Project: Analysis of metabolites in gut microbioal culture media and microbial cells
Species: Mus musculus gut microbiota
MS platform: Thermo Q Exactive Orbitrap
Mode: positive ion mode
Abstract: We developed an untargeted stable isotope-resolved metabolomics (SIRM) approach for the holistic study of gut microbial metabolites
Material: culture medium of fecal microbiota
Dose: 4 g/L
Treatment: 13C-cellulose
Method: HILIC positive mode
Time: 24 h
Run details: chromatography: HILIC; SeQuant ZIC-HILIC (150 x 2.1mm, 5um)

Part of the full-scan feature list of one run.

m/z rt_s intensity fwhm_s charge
394.171 488 4.5e5 16 -
313.102 489 4.7e6 11 1
301.139 489 1.3e6 11 -
131.109 489 1.1e6 31 -
129.102 489 1.1e6 34 -
168.032 489 7.3e5 10 -
230.102 489 6.7e5 29 -
118.096 489 6.6e5 16 -
182.131 489 5.9e5 30 -
184.108 489 5.7e5 11 -
280.139 490 1.3e6 14 -
500.228 490 1.2e6 70 -
289.085 490 1.1e6 54 -
325.150 490 9.8e5 21 -
240.099 490 9.2e5 16 -
288.039 490 9.2e5 14 -
244.977 490 7.9e5 14 -
100.021 490 7.7e5 11 -
75.013 490 6.9e5 10 -
113.071 490 6.1e5 10 -
156.149 490 5.8e5 16 -
203.139 490 5.0e5 17 -
180.124 492 3.9e6 27 -
114.083 492 2.0e6 26 -
100.022 492 1.8e6 6 -
210.075 492 1.0e6 6 -
276.119 492 9.1e5 13 -
241.075 492 8.7e5 11 -
72.073 492 8.0e5 19 -
231.043 492 7.7e5 9 -
317.200 492 7.5e5 13 -
231.163 492 7.0e5 6 -
278.123 492 6.5e5 19 -
401.166 492 6.4e5 13 -
343.197 492 6.3e5 26 -
215.114 492 6.1e5 9 -
217.064 493 4.5e6 10 -
65.767 493 2.6e6 11 -
112.076 493 1.9e6 29 -
341.156 493 1.8e6 10 -
